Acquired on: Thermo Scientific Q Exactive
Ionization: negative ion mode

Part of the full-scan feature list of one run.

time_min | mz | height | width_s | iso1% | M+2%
1.05 | 118.918 | 7.4e5 | 2 | - | -
1.07 | 160.935 | 1.2e6 | 6 | - | -
1.08 | 159.939 | 3.7e5 | 6 | - | -
1.10 | 158.939 | 7.0e5 | 6 | - | -
1.13 | 91.022 | 2.5e6 | 2 | - | -
1.13 | 224.028 | 1.9e6 | 8 | - | -
1.13 | 489.277 | 1.4e6 | 4 | 36 | -
1.13 | 225.025 | 1.4e6 | 8 | - | -
1.13 | 225.062 | 9.0e5 | 8 | - | -
1.13 | 224.032 | 6.9e5 | 8 | - | -
1.13 | 150.009 | 5.2e5 | 6 | - | -
1.14 | 165.041 | 2.2e7 | 6 | 4 | 7
1.14 | 149.009 | 4.7e6 | 6 | 3 | 6
1.14 | 166.040 | 2.2e6 | 6 | 6 | -
1.14 | 695.312 | 2.2e6 | 6 | 38 | 11
1.14 | 116.929 | 1.9e6 | 9 | - | -
1.14 | 723.595 | 1.2e6 | 6 | 38 | 11
1.14 | 417.047 | 8.7e5 | 7 | - | -
1.14 | 698.286 | 8.3e5 | 5 | 44 | -
1.14 | 457.226 | 7.7e5 | 3 | 21 | -
1.14 | 433.066 | 6.9e5 | 7 | - | -
1.14 | 445.353 | 6.3e5 | 7 | 30 | -
1.14 | 387.098 | 5.3e5 | 6 | - | -
1.14 | 388.156 | 5.2e5 | 7 | - | -
1.15 | 417.322 | 1.4e8 | 6 | 25 | 3
1.15 | 313.079 | 1.5e7 | 7 | 7 | 12
1.15 | 473.282 | 4.8e6 | 5 | 30 | 5
1.15 | 393.278 | 3.1e6 | 6 | 24 | 28
1.15 | 314.078 | 2.8e6 | 7 | - | -
1.15 | 447.064 | 2.0e6 | 7 | 25 | 23
1.15 | 429.195 | 1.5e6 | 3 | 16 | -
1.15 | 403.306 | 1.3e6 | 6 | 22 | -
1.15 | 420.297 | 1.1e6 | 6 | 24 | -
1.15 | 417.594 | 9.7e5 | 6 | 26 | -
1.15 | 93.001 | 9.7e5 | 7 | - | -
1.15 | 392.265 | 6.9e5 | 6 | - | -
1.15 | 521.082 | 6.3e5 | 6 | 35 | 25
1.15 | 697.570 | 5.2e5 | 6 | - | -
1.15 | 421.227 | 3.8e5 | 5 | - | -
1.16 | 389.046 | 1.6e6 | 5 | 23 | -
1.16 | 389.540 | 1.2e6 | 6 | 31 | -
1.16 | 417.052 | 8.3e5 | 3 | - | -
1.16 | 146.966 | 8.2e5 | 7 | - | -
1.16 | 437.240 | 6.3e5 | 11 | 24 | -
1.16 | 415.307 | 3.4e5 | 6 | 35 | -
1.17 | 365.246 | 3.6e6 | 6 | 21 | 32
1.17 | 375.275 | 1.0e6 | 6 | 31 | -
1.17 | 359.048 | 1.0e6 | 6 | - | -
1.17 | 371.066 | 1.0e6 | 6 | 21 | 16
1.17 | 339.200 | 9.2e5 | 5 | 23 | 12
1.17 | 417.599 | 7.0e5 | 6 | 36 | -
1.17 | 427.287 | 4.2e5 | 7 | 33 | -
1.18 | 389.291 | 2.1e8 | 6 | 24 | 3
1.18 | 667.532 | 7.6e6 | 6 | 39 | 10
1.18 | 325.184 | 2.5e6 | 6 | 18 | 7
1.18 | 241.056 | 2.4e6 | 8 | - | -
1.18 | 666.536 | 1.7e6 | 6 | - | -
1.18 | 389.536 | 1.6e6 | 6 | 23 | -
1.18 | 265.148 | 1.3e6 | 5 | 13 | -
1.18 | 389.042 | 1.1e6 | 5 | 32 | -
1.18 | 431.301 | 1.0e6 | 5 | 25 | -
1.18 | 361.260 | 8.3e5 | 5 | 21 | -
1.18 | 461.348 | 5.3e5 | 6 | 28 | -
1.18 | 316.075 | 3.5e5 | 6 | - | -
1.19 | 695.563 | 5.4e6 | 6 | 43 | -
1.19 | 373.045 | 3.3e6 | 7 | 22 | 17
1.19 | 311.169 | 3.1e6 | 5 | 17 | 5
1.19 | 297.047 | 3.0e6 | 7 | 7 | 15
1.19 | 463.328 | 2.2e6 | 4 | 26 | -
1.19 | 433.317 | 1.6e6 | 6 | 21 | -
1.19 | 694.567 | 1.4e6 | 6 | - | -
1.19 | 840.576 | 1.3e6 | 5 | 50 | 18
1.19 | 491.359 | 6.7e5 | 5 | 31 | -
1.19 | 305.216 | 5.9e5 | 4 | 17 | -
1.19 | 864.575 | 3.5e5 | 4 | 64 | -
1.19 | 866.591 | 3.3e5 | 5 | 57 | -
1.20 | 473.218 | 2.5e6 | 6 | 30 | 6
1.20 | 291.200 | 2.4e6 | 4 | 15 | 4
1.20 | 434.266 | 2.3e6 | 7 | 23 | 7
1.20 | 297.153 | 1.2e6 | 5 | 24 | -
1.20 | 403.270 | 9.8e5 | 5 | 24 | -
1.20 | 311.296 | 7.0e5 | 4 | 15 | -
1.20 | 233.155 | 4.3e5 | 9 | - | -
1.20 | 816.575 | 4.2e5 | 5 | 52 | -
1.20 | 445.199 | 3.8e5 | 5 | - | -
1.21 | 239.060 | 2.4e7 | 7 | 6 | -
1.21 | 223.028 | 1.3e7 | 8 | - | -
1.21 | 277.184 | 5.8e6 | 3 | 15 | -
1.21 | 240.059 | 3.7e6 | 7 | - | -
1.21 | 374.245 | 2.5e6 | 7 | 23 | -
1.21 | 315.137 | 1.5e6 | 3 | 14 | -
1.21 | 331.264 | 8.4e5 | 3 | 22 | -
1.21 | 301.166 | 5.8e5 | 12 | - | -
1.21 | 298.047 | 5.7e5 | 7 | - | -
1.21 | 361.187 | 5.1e5 | 8 | 17 | -
1.22 | 283.264 | 5.3e7 | 3 | 19 | 1
1.22 | 613.541 | 4.8e6 | 3 | 35 | 8
1.22 | 327.233 | 3.5e6 | 3 | 20 | -
1.22 | 641.572 | 1.7e6 | 2 | 43 | -
1.22 | 329.249 | 1.5e6 | 3 | 21 | -
1.22 | 365.267 | 1.1e6 | 2 | 22 | -
1.22 | 307.264 | 4.0e5 | 3 | - | -
1.22 | 377.004 | 3.4e5 | 4 | - | -
1.22 | 255.233 | 3.9e7 | 3 | 17 | 1
1.22 | 303.233 | 8.8e6 | 3 | 22 | 3
1.22 | 281.249 | 5.0e6 | 3 | 21 | -
1.22 | 279.233 | 4.7e6 | 3 | 21 | -
1.22 | 585.510 | 2.8e6 | 2 | 39 | -
1.22 | 299.026 | 2.7e6 | 8 | 6 | 12
1.22 | 301.217 | 2.5e6 | 3 | 17 | -
1.22 | 337.236 | 1.1e6 | 2 | - | -
1.22 | 300.026 | 5.4e5 | 7 | - | -
1.22 | 305.249 | 4.7e5 | 2 | - | -
1.22 | 269.249 | 3.9e5 | 5 | - | -
1.22 | 301.006 | 3.5e5 | 5 | - | -
1.23 | 297.243 | 2.0e6 | 3 | 16 | -
1.23 | 322.185 | 1.3e6 | 3 | 14 | -
1.23 | 299.259 | 1.1e6 | 3 | 16 | -
1.23 | 554.346 | 9.5e5 | 2 | 32 | -
1.23 | 582.377 | 7.2e5 | 3 | 31 | -
1.23 | 301.015 | 5.5e5 | 3 | - | -
1.23 | 602.346 | 4.4e5 | 2 | - | -
1.23 | 253.217 | 3.5e5 | 3 | - | -
1.23 | 300.200 | 3.4e5 | 2 | - | -
1.24 | 293.176 | 2.4e6 | 4 | 15 | -
1.24 | 269.212 | 1.0e6 | 4 | 13 | -
1.24 | 282.153 | 8.4e5 | 3 | 18 | -
1.24 | 271.228 | 8.2e5 | 4 | 15 | -
1.24 | 276.127 | 5.2e5 | 3 | - | -
1.24 | 140.963 | 4.8e5 | 5 | - | -
1.24 | 241.039 | 4.5e5 | 6 | - | -
1.24 | 299.202 | 4.2e5 | 4 | - | -
1.24 | 213.150 | 3.9e5 | 9 | - | -
1.24 | 258.153 | 3.7e5 | 3 | - | -
1.24 | 313.238 | 3.3e5 | 3 | - | -
1.25 | 225.008 | 9.2e5 | 15 | - | -
1.25 | 244.138 | 9.0e5 | 4 | - | -
1.25 | 242.176 | 6.9e5 | 7 | - | -
1.25 | 242.122 | 6.3e5 | 5 | - | -
1.25 | 245.103 | 4.1e5 | 9 | - | -
1.25 | 289.129 | 3.3e5 | 9 | - | -
1.26 | 259.119 | 1.4e6 | 9 | 10 | -
1.26 | 277.129 | 7.5e5 | 9 | 14 | -
1.26 | 215.092 | 7.1e5 | 10 | - | -
1.26 | 273.134 | 5.3e5 | 9 | - | -
1.26 | 217.108 | 5.2e5 | 3 | - | -
1.26 | 243.124 | 5.1e5 | 10 | - | -
1.26 | 174.992 | 4.5e5 | 10 | - | -
1.26 | 138.988 | 3.5e5 | 10 | - | -
1.26 | 201.113 | 3.4e5 | 10 | - | -
1.27 | 160.935 | 7.1e5 | 9 | - | -
1.27 | 233.103 | 5.0e5 | 9 | - | -
1.27 | 291.145 | 4.7e5 | 9 | - | -
1.28 | 125.900 | 1.2e6 | 12 | - | -
1.28 | 234.976 | 6.5e5 | 13 | - | -
1.28 | 179.038 | 3.4e5 | 7 | - | -
1.29 | 83.025 | 6.4e6 | 19 | 3 | -
1.29 | 123.902 | 2.8e6 | 11 | - | -
1.29 | 105.989 | 1.4e6 | 18 | - | -
1.29 | 158.939 | 1.1e6 | 9 | - | -
1.29 | 125.899 | 8.6e5 | 11 | - | -
1.29 | 299.006 | 6.2e5 | 10 | - | -
1.29 | 187.097 | 6.1e5 | 11 | - | -
1.29 | 165.019 | 5.2e5 | 12 | - | -
1.29 | 127.897 | 4.4e5 | 10 | - | -
1.29 | 203.092 | 3.9e5 | 10 | - | -
1.29 | 97.066 | 3.9e5 | 11 | - | -
1.29 | 147.947 | 3.8e5 | 7 | - | -
1.29 | 92.975 | 3.7e5 | 19 | - | -
1.29 | 146.908 | 3.5e5 | 6 | - | -
1.30 | 141.017 | 6.7e7 | 16 | 4 | -
1.30 | 217.003 | 7.4e6 | 14 | 6 | -
1.30 | 138.020 | 1.0e6 | 26 | - | -
1.30 | 103.040 | 8.7e5 | 13 | - | -
1.30 | 105.017 | 4.3e5 | 11 | - | -
1.30 | 155.874 | 3.7e5 | 9 | - | -
1.30 | 93.035 | 3.6e5 | 15 | - | -
1.30 | 173.082 | 3.5e5 | 11 | - | -
1.31 | 201.025 | 2.3e6 | 16 | - | -
1.31 | 223.020 | 1.8e6 | 11 | - | -
1.31 | 155.002 | 1.7e6 | 28 | - | -
1.31 | 145.051 | 1.3e6 | 9 | 7 | -
1.31 | 177.077 | 6.8e5 | 9 | - | -
1.31 | 201.077 | 4.8e5 | 10 | - | -
1.31 | 305.023 | 4.1e5 | 9 | - | -
1.31 | 171.066 | 3.9e5 | 12 | - | -
1.31 | 173.045 | 3.8e5 | 9 | - | -
1.31 | 161.082 | 3.8e5 | 10 | - | -
1.31 | 203.023 | 3.3e5 | 15 | - | -
1.32 | 217.976 | 8.6e5 | 15 | - | -
1.32 | 128.035 | 4.9e5 | 14 | - | -
1.32 | 175.061 | 4.4e5 | 9 | - | -
1.32 | 129.019 | 3.9e5 | 12 | - | -
1.32 | 144.045 | 3.3e5 | 15 | - | -
1.33 | 87.009 | 1.4e6 | 11 | - | -
1.33 | 159.066 | 9.6e5 | 10 | 8 | -
1.33 | 143.021 | 5.9e5 | 17 | - | -
1.33 | 248.997 | 4.9e5 | 6 | - | -
1.33 | 231.087 | 4.8e5 | 9 | - | -
1.34 | 80.917 | 8.8e5 | 6 | - | -
1.34 | 146.966 | 7.9e5 | 8 | - | -
1.34 | 99.926 | 7.3e5 | 9 | - | -
1.34 | 78.919 | 6.5e5 | 7 | - | -
1.34 | 143.916 | 4.8e5 | 7 | - | -
1.34 | 117.056 | 4.7e5 | 15 | - | -
1.34 | 137.025 | 4.1e5 | 14 | - | -
1.35 | 172.991 | 1.5e6 | 15 | - | -
1.35 | 119.035 | 9.9e5 | 20 | - | -
1.35 | 141.071 | 7.8e5 | 7 | - | -
1.37 | 167.836 | 4.4e5 | 2 | - | -
1.39 | 365.246 | 5.1e6 | 5 | 19 | 31
1.39 | 393.278 | 4.7e6 | 6 | 21 | 30
1.40 | 134.866 | 8.7e5 | 18 | - | -
1.41 | 197.808 | 3.2e7 | 6 | - | -
1.41 | 195.811 | 2.6e7 | 6 | - | -
1.41 | 199.805 | 1.5e7 | 6 | 2 | 21
1.41 | 96.970 | 1.7e6 | 15 | - | -
1.41 | 172.842 | 1.4e6 | 5 | - | -
1.41 | 174.839 | 1.3e6 | 5 | - | -
1.41 | 198.808 | 7.1e5 | 6 | - | -
1.41 | 98.967 | 6.3e5 | 15 | - | -
1.41 | 196.811 | 5.5e5 | 6 | - | -
1.41 | 154.869 | 4.7e5 | 8 | - | -
1.41 | 156.866 | 3.5e5 | 6 | - | -
1.42 | 153.869 | 4.4e6 | 7 | - | -
1.42 | 132.868 | 3.0e6 | 16 | - | -
1.42 | 155.866 | 2.8e6 | 6 | - | -
1.42 | 193.816 | 1.5e6 | 6 | - | -
1.42 | 134.865 | 1.5e6 | 16 | - | -
1.42 | 167.837 | 1.3e6 | 15 | - | -
1.42 | 171.832 | 4.0e5 | 16 | - | -
1.42 | 176.836 | 3.8e5 | 4 | - | -
1.43 | 136.863 | 8.0e5 | 16 | - | -
1.43 | 164.838 | 6.3e5 | 11 | - | -
1.43 | 157.863 | 4.9e5 | 6 | - | -
1.43 | 192.959 | 4.5e5 | 16 | - | -
1.43 | 166.835 | 8.7e5 | 13 | - | -
1.43 | 314.975 | 3.9e5 | 15 | - | -
1.44 | 134.895 | 1.5e7 | 7 | - | -
1.44 | 160.842 | 5.3e6 | 22 | 3 | 97
1.44 | 136.892 | 4.9e6 | 6 | - | -
1.44 | 135.895 | 1.8e6 | 6 | 4 | 34
1.44 | 164.836 | 1.5e6 | 22 | - | -
1.44 | 132.900 | 7.8e5 | 6 | - | -
1.45 | 164.839 | 2.1e6 | 13 | - | -
1.45 | 116.973 | 1.6e6 | 21 | - | -
1.45 | 169.834 | 1.1e6 | 16 | - | -
1.45 | 166.836 | 5.7e5 | 14 | - | -
1.45 | 118.970 | 5.5e5 | 21 | - | -
1.45 | 165.837 | 3.5e5 | 16 | - | -
1.45 | 158.847 | 3.3e5 | 23 | - | -
1.46 | 140.964 | 4.1e5 | 8 | - | -
1.46 | 141.071 | 3.4e5 | 6 | - | -
1.48 | 128.999 | 4.4e5 | 18 | - | -
1.58 | 248.023 | 2.1e6 | 19 | - | -
1.60 | 198.954 | 4.0e5 | 23 | - | -
1.73 | 155.911 | 3.3e5 | 10 | 15 | 76
1.74 | 255.822 | 4.6e5 | 20 | - | -
1.74 | 257.819 | 4.5e5 | 20 | - | -
1.83 | 86.000 | 2.7e6 | 37 | 1 | -
1.90 | 160.936 | 5.1e5 | 13 | - | -
1.92 | 311.169 | 9.6e5 | 9 | 15 | 10
1.92 | 325.184 | 6.8e5 | 9 | 16 | 17
1.92 | 180.034 | 5.9e5 | 2 | - | -
1.92 | 299.202 | 5.5e5 | 3 | - | -
1.92 | 297.153 | 4.2e5 | 9 | 18 | 28
1.92 | 140.994 | 3.5e5 | 5 | - | -
1.93 | 406.167 | 1.5e7 | 2 | 26 | 3
1.93 | 293.176 | 6.1e6 | 2 | 19 | -
1.93 | 255.233 | 5.9e6 | 2 | 18 | -
1.93 | 283.264 | 4.9e6 | 3 | 19 | -
1.93 | 329.153 | 2.3e6 | 2 | 17 | 31
1.93 | 332.059 | 1.7e6 | 2 | 9 | 33
1.93 | 241.012 | 1.4e6 | 2 | - | -
1.93 | 236.106 | 8.4e5 | 2 | - | -
1.93 | 297.244 | 7.3e5 | 2 | - | -
1.93 | 281.249 | 6.1e5 | 3 | 18 | -
1.93 | 271.228 | 6.0e5 | 2 | - | -
1.93 | 341.137 | 5.2e5 | 2 | - | -
1.93 | 241.073 | 4.7e5 | 2 | - | -
1.93 | 365.247 | 4.7e5 | 2 | 20 | 30
1.93 | 241.031 | 4.6e5 | 2 | - | -
1.93 | 243.009 | 4.6e5 | 2 | - | -
1.93 | 265.075 | 4.6e5 | 2 | - | -
1.93 | 199.170 | 4.4e5 | 3 | - | -
1.93 | 269.212 | 4.3e5 | 2 | - | -
1.93 | 299.127 | 4.1e5 | 2 | - | -
1.93 | 582.378 | 4.0e5 | 3 | 27 | -
1.93 | 356.104 | 3.9e5 | 2 | - | -
1.93 | 205.035 | 3.9e5 | 2 | - | -
1.93 | 202.091 | 3.8e5 | 2 | - | -
1.93 | 213.150 | 3.6e5 | 3 | - | -
1.93 | 357.169 | 3.4e5 | 2 | - | -
1.93 | 355.153 | 3.4e5 | 2 | - | -
1.94 | 248.998 | 1.3e6 | 4 | 9 | -
1.94 | 554.346 | 8.4e5 | 3 | 22 | -
1.94 | 242.176 | 6.9e5 | 2 | - | -
1.94 | 514.284 | 6.8e5 | 3 | 27 | -
1.94 | 530.302 | 5.8e5 | 3 | 21 | 33
1.94 | 347.153 | 5.5e5 | 2 | - | -
1.94 | 159.030 | 4.6e5 | 3 | - | -
1.94 | 259.119 | 4.5e5 | 2 | - | -
1.95 | 83.025 | 5.9e6 | 4 | 3 | -
1.95 | 96.970 | 6.9e5 | 20 | - | -
1.96 | 80.917 | 4.1e5 | 7 | - | -
1.96 | 78.919 | 3.6e5 | 6 | - | -
1.97 | 162.842 | 5.9e5 | 14 | - | -
1.97 | 164.839 | 5.3e5 | 16 | - | -
1.97 | 169.834 | 4.1e5 | 7 | - | -
1.98 | 134.895 | 2.3e6 | 20 | - | -
1.98 | 136.892 | 7.3e5 | 21 | - | -
1.99 | 197.808 | 2.5e6 | 16 | 2 | 47
1.99 | 195.811 | 1.9e6 | 16 | 2 | -
2.02 | 217.003 | 6.8e5 | 23 | - | -
2.05 | 141.017 | 1.3e7 | 21 | 4 | 1
2.06 | 231.077 | 3.8e5 | 9 | 13 | -
2.09 | 155.911 | 5.8e5 | 12 | 13 | 73
2.09 | 123.902 | 5.7e5 | 20 | - | -
2.09 | 182.930 | 4.5e5 | 9 | - | -
2.41 | 92.928 | 1.8e6 | 43 | - | -
2.41 | 94.925 | 1.3e6 | 42 | - | -
2.47 | 142.973 | 1.1e6 | 12 | - | -
2.47 | 195.976 | 8.6e5 | 12 | - | -
2.47 | 72.943 | 8.4e5 | 13 | - | -
2.47 | 193.979 | 6.7e5 | 12 | - | -
2.48 | 140.976 | 1.1e6 | 12 | - | -
2.48 | 70.946 | 1.0e6 | 12 | - | -
2.48 | 197.973 | 4.3e5 | 12 | - | -
2.48 | 87.973 | 3.9e5 | 12 | - | -
2.48 | 144.970 | 3.6e5 | 12 | - | -
2.56 | 128.035 | 7.8e5 | 19 | 6 | -
2.56 | 100.023 | 5.0e5 | 9 | 5 | -
2.56 | 144.012 | 4.3e5 | 8 | 5 | -
2.57 | 174.964 | 5.1e5 | 6 | 7 | 38
2.58 | 124.991 | 8.2e5 | 7 | 2 | 5
2.58 | 198.954 | 5.2e5 | 40 | - | -
2.58 | 168.067 | 3.9e5 | 18 | 8 | -
2.59 | 116.973 | 1.3e6 | 46 | 2 | 34
2.59 | 216.981 | 4.2e5 | 6 | 8 | -
2.61 | 164.839 | 4.1e5 | 7 | - | -
2.61 | 128.999 | 3.3e5 | 5 | - | -
2.62 | 155.911 | 1.4e6 | 4 | 11 | 78
2.62 | 96.970 | 9.3e5 | 10 | - | -
2.62 | 132.013 | 7.4e5 | 10 | 5 | 5
2.62 | 98.967 | 3.8e5 | 10 | - | -
2.63 | 134.895 | 5.6e6 | 5 | - | -
2.63 | 182.930 | 3.0e6 | 4 | 12 | 47
2.63 | 160.842 | 2.4e6 | 11 | 3 | 103
2.63 | 209.949 | 2.2e6 | 4 | 12 | 13
2.63 | 142.999 | 1.9e6 | 8 | 4 | -
2.63 | 136.892 | 1.7e6 | 5 | - | -
2.63 | 226.996 | 1.5e6 | 6 | 6 | 33
2.63 | 208.986 | 1.3e6 | 7 | 6 | 30
2.63 | 164.836 | 8.0e5 | 11 | 10 | 16
2.63 | 135.895 | 6.4e5 | 5 | 7 | 35
2.63 | 254.080 | 6.2e5 | 4 | 9 | 29
2.63 | 226.012 | 3.7e5 | 14 | 7 | 34
2.63 | 189.040 | 3.6e5 | 7 | - | -
2.65 | 197.808 | 7.0e6 | 7 | 2 | 49
2.65 | 195.811 | 5.8e6 | 7 | - | -
2.65 | 153.869 | 9.9e5 | 7 | - | -
2.65 | 201.802 | 7.4e5 | 7 | - | -
2.65 | 155.866 | 6.7e5 | 7 | - | -
2.65 | 193.816 | 3.6e5 | 7 | - | -
2.66 | 83.025 | 4.5e6 | 177 | 4 | -
2.67 | 136.863 | 3.8e5 | 34 | - | -
2.72 | 126.905 | 3.3e5 | 5 | - | -
2.75 | 157.037 | 4.9e5 | 8 | 5 | -
2.81 | 126.905 | 3.8e5 | 6 | - | -
2.82 | 132.868 | 1.4e6 | 32 | - | -
2.83 | 134.865 | 8.2e5 | 31 | - | -
2.84 | 103.040 | 6.1e5 | 17 | 4 | -
2.86 | 89.024 | 4.5e6 | 14 | 4 | 1
2.86 | 92.034 | 7.4e5 | 11 | - | -
2.87 | 217.003 | 1.0e6 | 31 | - | -
2.87 | 201.025 | 4.4e5 | 31 | 6 | 14
2.87 | 582.199 | 4.1e5 | 18 | 34 | 7
2.90 | 105.017 | 8.0e5 | 22 | - | -
2.91 | 104.021 | 3.8e5 | 22 | - | -
2.92 | 189.040 | 4.0e5 | 10 | 8 | -
2.95 | 156.991 | 6.1e5 | 34 | 5 | 8
2.97 | 164.072 | 9.9e6 | 8 | 10 | -
2.97 | 218.103 | 8.6e6 | 8 | 10 | 1
2.97 | 203.083 | 1.8e6 | 7 | 12 | -
2.97 | 281.099 | 8.1e5 | 6 | 9 | -
2.97 | 147.045 | 3.8e5 | 8 | 10 | -
2.98 | 142.020 | 1.0e6 | 35 | 2 | -
3.01 | 254.982 | 2.2e6 | 11 | 5 | 4
3.01 | 223.020 | 3.8e5 | 28 | 7 | -
3.04 | 146.966 | 1.1e6 | 31 | - | -
3.04 | 119.035 | 5.4e5 | 27 | 5 | -
3.06 | 126.905 | 4.7e5 | 14 | - | -
3.10 | 160.061 | 6.7e5 | 10 | 7 | -
3.11 | 130.051 | 5.1e5 | 11 | 6 | -
3.13 | 112.986 | 1.2e6 | 177 | - | -
3.18 | 128.035 | 3.0e6 | 6 | 6 | -
3.18 | 79.957 | 5.3e5 | 4 | - | -
3.18 | 146.046 | 5.1e5 | 7 | 7 | -
3.19 | 237.091 | 1.2e7 | 6 | 9 | 4
3.19 | 187.072 | 1.1e6 | 5 | 7 | 13
